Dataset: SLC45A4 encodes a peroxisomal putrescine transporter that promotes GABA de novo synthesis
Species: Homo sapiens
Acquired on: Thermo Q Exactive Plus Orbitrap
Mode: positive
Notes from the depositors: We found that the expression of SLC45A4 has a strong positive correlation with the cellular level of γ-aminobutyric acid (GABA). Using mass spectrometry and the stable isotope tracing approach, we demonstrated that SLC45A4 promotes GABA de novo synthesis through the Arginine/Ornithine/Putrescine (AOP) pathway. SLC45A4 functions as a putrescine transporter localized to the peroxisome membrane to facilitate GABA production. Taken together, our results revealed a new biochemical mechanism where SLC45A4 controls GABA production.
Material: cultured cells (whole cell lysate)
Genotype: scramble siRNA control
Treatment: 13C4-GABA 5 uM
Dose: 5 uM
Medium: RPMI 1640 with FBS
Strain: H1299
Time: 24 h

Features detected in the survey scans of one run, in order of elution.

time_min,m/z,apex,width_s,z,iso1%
5.62,137.071,7.6e4,6,-,-
5.62,358.011,5.0e4,35,-,-
5.62,116.986,4.9e4,28,-,-
5.62,414.953,4.8e4,12,-,-
5.62,284.010,3.5e4,25,-,-
5.62,398.976,3.5e4,10,-,-
5.62,223.041,3.4e4,16,-,-
5.62,240.999,3.4e4,16,-,-
5.63,282.013,1.9e5,30,-,-
5.63,255.980,1.6e5,24,-,-
5.63,240.002,9.3e4,21,-,-
5.63,202.056,1.7e5,28,-,-
5.64,163.135,2.6e5,7,-,-
5.64,342.034,3.3e4,14,-,-
5.65,162.128,3.7e4,6,-,-
5.66,229.154,3.4e4,9,-,-
5.66,241.103,3.3e4,6,-,-
5.67,245.042,4.9e4,40,-,-
5.67,257.080,3.8e4,9,-,-
5.69,72.081,1.5e5,14,-,-
5.69,262.164,3.7e4,26,-,-
5.70,74.061,7.4e4,49,-,-
5.70,127.020,3.8e4,7,-,-
5.70,101.079,3.6e4,137,-,-
5.70,152.070,3.3e4,37,-,-
5.72,286.998,8.4e4,12,-,-
5.73,413.997,7.6e4,7,-,-
5.73,403.960,4.9e4,13,-,-
5.73,149.013,3.8e4,26,-,-
5.74,230.044,2.2e5,11,1,12
5.74,127.025,1.9e5,9,-,-
5.74,330.009,1.8e5,7,-,-
5.74,245.971,1.4e5,12,-,-
5.74,314.032,5.7e4,7,-,-
5.74,228.097,5.4e4,6,-,-
5.74,205.998,4.8e4,33,-,-
5.75,241.154,1.3e5,8,-,-
5.75,310.965,7.1e4,8,-,-
5.75,128.026,4.9e4,9,-,-
5.75,288.983,4.9e4,8,-,-
5.75,185.049,3.5e4,20,-,-
5.75,293.011,3.4e4,4,-,-
5.75,143.048,2.8e5,9,-,-
5.75,269.044,2.0e5,11,-,-
5.75,251.036,1.9e5,7,-,-
5.75,265.016,1.1e5,10,-,-
5.75,334.037,8.1e4,8,-,-
5.75,164.128,6.6e4,9,-,-
5.75,387.983,4.7e4,13,-,-
5.75,182.009,3.3e4,212,-,-
5.75,263.994,3.2e4,6,-,-
5.76,207.028,4.5e4,17,-,-
5.76,108.012,4.3e4,9,-,-
5.76,364.963,3.9e4,11,-,-
5.76,188.091,3.6e4,50,-,-
5.76,291.026,3.4e4,11,-,-
5.76,169.986,1.3e5,11,-,-
5.76,189.018,1.2e5,12,-,-
5.76,229.994,7.5e4,12,-,-
5.76,127.021,6.0e4,8,-,-
5.76,249.038,5.3e4,12,-,-
5.76,318.060,3.6e4,6,-,-
5.77,219.097,1.0e5,10,-,-
5.77,89.079,7.0e4,124,-,-
5.77,367.012,4.1e4,13,-,-
5.78,253.066,9.9e4,12,-,-
5.78,92.071,7.3e4,39,-,-
5.78,96.045,5.5e4,240,-,-
5.78,206.127,3.3e4,5,-,-
5.79,347.006,7.8e4,12,-,-
5.79,304.996,4.3e4,12,-,-
5.79,329.243,3.3e4,23,-,-
5.79,176.996,1.3e5,38,-,-
5.79,155.154,3.2e4,10,-,-
5.80,160.097,4.5e4,10,-,-
5.81,362.984,7.6e4,12,-,-
5.82,183.061,1.6e5,33,-,-
5.82,107.120,3.4e4,20,-,-
5.82,144.102,3.4e4,23,-,-
5.83,208.990,2.0e5,42,-,-
5.83,112.979,6.1e4,30,-,-
5.83,146.980,1.5e5,122,-,-
5.83,327.974,3.6e4,14,-,-
5.84,143.994,1.4e5,44,-,-
5.84,223.096,3.7e4,220,-,-
5.85,144.032,4.3e4,34,-,-
5.85,224.979,3.9e4,8,-,-
5.85,115.619,3.4e4,16,-,-
5.86,141.983,4.3e4,43,-,-
5.86,139.113,2.6e5,2,-,-
5.86,186.043,1.6e5,36,-,-
5.86,194.117,1.1e5,163,-,-
5.86,208.075,5.5e4,36,-,-
5.86,496.956,5.2e4,7,-,-
5.86,167.964,4.7e4,40,-,-
5.86,480.978,4.1e4,7,-,-
5.86,342.034,3.7e4,9,-,-
5.87,112.095,3.4e4,8,-,-
5.87,246.028,5.6e4,7,-,-
5.87,455.980,4.3e4,10,-,-
5.87,265.051,3.9e4,28,-,-
5.87,311.021,3.5e4,9,-,-
5.87,227.033,3.5e4,4,-,-
5.88,102.055,5.1e4,58,-,-
5.89,175.001,3.0e5,39,-,-
5.89,227.069,1.1e5,36,-,-
5.89,204.015,1.1e5,37,-,-
5.89,420.970,5.0e4,6,-,-
5.89,207.993,4.9e4,36,-,-
5.89,325.036,3.5e4,26,-,-
5.89,260.044,2.1e5,33,-,-
5.89,182.026,1.3e5,47,-,-
5.89,185.045,1.1e5,38,-,-
5.90,97.992,6.5e4,44,-,-
5.90,307.062,6.4e4,28,-,-
5.90,202.019,4.1e4,34,-,-
5.90,283.992,4.0e4,29,-,-
5.90,268.010,3.5e4,5,-,-
5.90,283.008,3.4e4,9,-,-
5.90,163.968,1.3e5,37,-,-
5.90,139.988,1.2e5,45,-,-
5.90,275.098,6.1e4,8,-,-
5.90,218.094,4.6e4,6,-,-
5.91,247.166,2.6e5,125,-,-
5.91,154.005,1.2e5,43,-,-
5.91,122.096,4.5e4,78,-,-
5.91,324.216,3.3e4,25,-,-
5.91,95.077,3.0e5,18,-,-
5.91,90.099,1.9e5,11,-,-
5.91,117.068,1.2e5,2,-,-
5.91,166.048,4.5e4,12,-,-
5.91,195.044,4.0e4,30,-,-
5.91,239.977,3.5e4,40,-,-
5.91,83.050,3.5e4,68,-,-
5.92,222.112,5.3e4,40,-,-
5.92,141.998,5.1e4,44,-,-
5.92,137.101,2.6e5,10,-,-
5.92,234.071,1.2e5,8,-,-
5.93,201.026,3.1e5,41,-,-
5.93,118.093,1.0e5,10,-,-
5.93,226.072,8.7e4,35,-,-
5.93,353.032,6.0e4,7,-,-
5.93,195.160,5.2e4,9,-,-
5.93,378.031,4.7e4,5,-,-
5.94,271.199,1.3e5,6,-,-
5.94,119.077,1.2e5,9,-,-
5.94,277.046,7.3e4,7,-,-
5.94,145.097,5.7e4,53,-,-
5.94,180.138,3.9e4,227,-,-
5.94,244.066,3.6e4,22,-,-
5.94,219.017,9.1e4,31,-,-
5.94,159.970,7.6e4,43,-,-
5.94,87.056,6.7e4,241,-,-
5.94,113.071,5.0e4,58,-,-
5.94,394.009,4.7e4,4,-,-
5.94,141.138,3.8e4,50,-,-
5.94,258.039,3.8e4,6,-,-
5.94,140.107,3.6e4,2,-,-
5.95,166.054,3.0e5,43,-,-
5.95,158.996,2.5e5,39,-,-
5.95,138.110,1.5e5,8,-,-
5.95,131.082,7.9e4,13,-,-
5.95,258.082,7.7e4,8,-,-
5.95,86.061,5.8e4,244,-,-
5.95,202.026,4.6e4,31,-,-
5.95,236.020,4.6e4,5,-,-
5.95,146.081,4.4e4,80,-,-
5.95,117.087,4.0e4,13,-,-
5.95,248.169,3.7e4,40,-,-
5.95,225.196,3.4e4,3,-,-
5.95,157.974,2.1e5,43,-,-
5.95,161.110,6.2e4,264,-,-
5.95,193.150,5.1e4,12,-,-
5.95,185.049,3.8e4,7,-,-
5.95,351.083,3.3e4,5,-,-
5.96,274.059,1.5e5,7,-,-
5.96,158.972,9.3e4,37,-,-
5.96,296.041,7.7e4,7,-,-
5.96,85.076,7.7e4,35,-,-
5.96,136.053,7.1e4,8,-,-
5.96,220.043,6.3e4,7,-,-
5.96,166.135,5.4e4,8,-,-
5.96,206.102,5.2e4,8,-,-
5.96,143.081,4.9e4,40,-,-
5.96,99.056,4.7e4,56,-,-
5.96,174.123,3.9e4,4,-,-
5.96,337.055,3.7e4,6,-,-
5.96,300.234,3.7e4,3,-,-
5.96,200.058,3.4e4,6,-,-
5.96,173.128,3.3e4,7,-,-
5.97,239.087,2.1e5,8,-,-
5.97,198.061,2.0e5,8,-,-
5.97,118.077,1.1e5,8,-,-
5.97,165.965,7.1e4,40,-,-
5.97,329.101,7.1e4,6,-,-
5.97,247.128,7.1e4,8,-,-
5.97,160.034,5.8e4,6,-,-
5.97,98.072,5.1e4,109,-,-
5.97,241.085,4.9e4,7,-,-
5.97,243.178,4.5e4,233,-,-
5.97,172.112,4.2e4,18,-,-
5.97,234.169,3.7e4,7,-,-
5.97,114.066,3.4e4,11,-,-
5.97,215.041,8.6e4,6,-,-
5.97,232.011,7.8e4,7,-,-
5.97,237.944,5.4e4,37,-,-
5.97,282.100,4.9e4,8,-,-
5.97,238.005,4.1e4,5,-,-
5.97,313.124,4.1e4,5,-,-
5.97,384.143,4.1e4,3,-,-
5.98,222.079,2.4e5,8,-,-
5.98,476.284,2.1e5,7,1,24
5.98,484.325,6.0e4,8,-,-
5.98,337.142,4.5e4,6,-,-
5.98,125.107,4.2e4,39,-,-
5.98,164.141,1.5e5,6,-,-
5.98,114.055,8.5e4,8,-,-
5.98,170.154,8.0e4,9,-,-
5.98,222.184,4.3e4,5,-,-
5.98,128.125,4.3e4,5,-,-
5.98,325.142,3.5e4,5,-,-
5.99,129.128,2.1e5,7,-,-
5.99,263.105,1.8e5,8,-,-
5.99,415.206,8.4e4,6,-,-
5.99,159.089,7.2e4,7,-,-
5.99,256.068,5.6e4,8,-,-
5.99,429.147,5.5e4,7,-,-
5.99,347.144,4.9e4,5,-,-
5.99,157.133,4.8e4,11,-,-
5.99,127.123,4.5e4,42,-,-
5.99,192.575,4.4e4,4,-,-
5.99,205.081,3.8e4,6,-,-
5.99,117.068,3.1e5,8,-,-
5.99,390.069,1.2e5,6,-,-
5.99,157.097,8.7e4,9,-,-
5.99,77.100,7.2e4,7,-,-
5.99,462.207,6.0e4,6,-,-
5.99,505.133,5.2e4,6,-,-
5.99,94.071,4.1e4,19,-,-
5.99,98.060,4.0e4,9,-,-
5.99,188.128,3.9e4,8,-,-
5.99,98.097,3.6e4,4,-,-
6.00,123.114,3.1e5,8,-,-
6.00,391.188,1.4e5,6,-,-
6.00,362.209,5.9e4,4,-,-
6.00,167.142,5.2e4,7,-,-
6.00,399.228,4.9e4,5,-,-
6.00,142.006,3.8e4,6,-,-
6.00,544.197,3.8e4,2,-,-
6.00,244.066,3.8e4,7,-,-
6.00,368.263,3.5e4,14,-,-
6.00,280.174,3.4e4,7,-,-
6.00,357.096,3.4e4,3,-,-
6.00,407.165,2.6e5,6,-,-
6.00,284.163,1.1e5,5,-,-
6.00,138.052,7.5e4,5,-,-
6.00,166.107,4.2e4,3,-,-
6.00,258.169,3.9e4,229,-,-
6.00,296.095,3.5e4,5,-,-
6.01,187.120,3.0e5,6,-,-
6.01,211.012,2.1e5,10,-,-
6.01,180.995,4.9e4,37,-,-
6.02,146.117,3.0e5,49,-,-
6.02,333.128,2.6e5,7,-,-
6.02,158.165,1.8e5,28,-,-
6.02,297.158,9.4e4,5,-,-
6.02,121.087,7.9e4,8,-,-
6.02,489.155,7.4e4,6,-,-
6.02,195.624,6.0e4,5,-,-
6.02,417.229,5.3e4,2,-,-
6.02,142.134,5.2e4,14,-,-
6.02,464.307,4.7e4,4,-,-
6.02,240.167,3.8e4,4,-,-
6.02,354.168,1.6e5,5,-,-
6.02,484.224,1.3e5,5,-,-
6.02,100.087,8.7e4,41,-,-
6.02,374.105,8.4e4,8,-,-
6.02,87.092,8.1e4,41,-,-
6.02,406.160,6.8e4,6,-,-
6.02,122.099,6.4e4,8,-,-
6.02,408.308,6.0e4,7,-,-
6.02,336.103,5.8e4,5,-,-
6.02,392.190,4.9e4,8,-,-
6.02,128.107,4.8e4,239,-,-
6.02,99.092,4.6e4,43,-,-
6.02,140.985,4.1e4,7,-,-
6.02,298.154,3.6e4,1,-,-
6.02,302.195,3.5e4,5,-,-
6.02,196.596,3.5e4,3,-,-
6.02,155.557,3.4e4,3,-,-
6.03,298.106,8.5e4,7,-,-
6.03,270.639,7.4e4,3,-,-
6.03,157.079,7.2e4,5,-,-
6.03,374.092,7.1e4,7,-,-
6.03,450.091,5.2e4,7,-,-
6.03,91.052,4.4e4,41,-,-
6.03,132.065,4.3e4,57,-,-
6.03,289.612,4.0e4,3,-,-
6.03,465.080,3.9e4,5,-,-
6.03,469.251,3.7e4,3,-,-
6.03,390.181,3.6e4,2,-,-
6.03,328.645,3.4e4,3,-,-
6.03,300.201,3.3e4,4,-,-
6.03,352.123,2.6e5,7,-,-
6.03,291.096,2.3e5,7,-,-
6.03,239.665,1.4e5,7,-,-
6.03,275.118,1.3e5,7,-,-
6.03,215.109,1.2e5,3,-,-
6.03,231.607,1.0e5,4,-,-
6.03,425.208,8.0e4,5,-,-
6.03,147.112,6.3e4,54,-,-
6.03,351.117,5.7e4,6,-,-
6.03,233.621,4.8e4,2,-,-
6.03,90.055,4.7e4,52,-,-
6.03,309.671,4.7e4,2,-,-
6.03,241.101,4.7e4,5,-,-
6.03,194.589,4.7e4,2,-,-
6.03,235.628,4.6e4,4,-,-
6.03,332.123,4.4e4,7,-,-
6.03,206.138,4.3e4,3,-,-
6.03,291.252,3.5e4,6,-,-
6.04,80.050,3.8e4,9,-,-
6.04,278.122,1.2e5,6,-,-
6.04,141.065,6.5e4,9,-,-
6.04,392.027,6.0e4,5,-,-
6.04,279.059,5.6e4,1,-,-
6.04,162.642,4.8e4,5,-,-
6.04,160.181,4.4e4,12,-,-
6.05,195.152,8.7e4,7,-,-
6.05,211.161,8.2e4,7,-,-
6.05,240.109,7.6e4,6,-,-
6.05,409.230,5.2e4,4,-,-
6.05,235.012,4.8e4,10,-,-
6.05,134.081,4.3e4,50,-,-
6.05,146.081,3.6e4,6,-,-
6.05,478.322,2.6e5,6,1,24
6.05,139.123,1.1e5,36,-,-
6.05,115.087,7.0e4,106,-,-
6.05,176.152,5.1e4,5,-,-
6.05,248.149,3.7e4,5,-,-
6.05,293.195,3.3e4,5,-,-
6.06,168.154,2.0e5,6,2,21
6.06,173.053,1.1e5,4,-,-
6.06,104.071,8.1e4,51,-,-
6.06,236.016,6.1e4,3,-,-
6.06,189.087,4.1e4,3,-,-
6.06,445.121,3.4e4,2,-,-
6.06,133.101,3.3e4,5,-,-
6.07,154.645,9.0e4,4,-,-
6.07,234.088,6.0e4,3,-,-
6.07,196.619,4.4e4,2,-,-
6.07,314.082,1.3e5,9,-,-
6.07,329.052,5.1e4,3,-,-
6.07,144.927,4.3e4,1,-,-
6.07,251.994,4.2e4,3,-,-
6.07,266.018,4.1e4,4,-,-
6.07,172.047,3.7e4,3,-,-
6.08,330.058,2.3e5,4,-,-
6.08,390.079,1.7e5,4,-,-
6.08,145.133,4.7e4,54,-,-
6.08,428.035,6.7e4,4,-,-
6.08,349.971,5.8e4,4,-,-
6.08,147.171,3.8e4,8,-,-
6.08,200.971,3.2e4,2,-,-
6.09,176.008,6.0e4,4,-,-
6.09,293.020,4.0e4,3,-,-
6.09,312.015,3.9e4,2,-,-
6.09,298.948,3.7e4,3,-,-
6.10,298.813,5.5e4,6,-,-
6.10,334.920,3.8e4,3,-,-
6.10,432.839,6.8e4,3,-,-
6.10,436.940,5.1e4,6,-,-
6.10,488.056,4.5e4,4,-,-
6.10,217.047,3.3e4,2,-,-
6.11,247.948,4.9e4,4,-,-
6.12,159.185,1.5e5,11,-,-
6.12,352.893,8.4e4,13,-,-
6.12,195.881,6.0e4,19,-,-
6.12,194.854,1.4e5,24,-,-
6.12,202.021,7.6e4,4,-,-
6.12,303.119,3.6e4,4,-,-
6.13,414.743,7.2e4,13,-,-
6.13,122.071,6.3e4,13,-,-
6.13,290.144,4.8e4,4,-,-
6.13,409.270,1.0e5,12,-,-
6.13,191.050,7.5e4,15,-,-
6.13,322.141,7.3e4,11,-,-
6.13,122.964,6.3e4,16,-,-
6.13,204.927,5.0e4,8,-,-
6.13,217.083,4.5e4,4,-,-
6.14,429.239,2.1e5,11,-,-
6.14,156.042,2.0e5,10,-,-
6.14,457.270,5.9e4,10,-,-
6.14,478.741,5.6e4,11,-,-
6.14,229.083,5.4e4,15,-,-
6.14,114.893,4.7e4,13,-,-
6.14,424.281,2.5e5,9,1,26
6.14,338.831,2.4e5,13,-,-
6.14,588.859,2.0e5,6,-,-
6.14,414.896,2.0e5,5,-,-
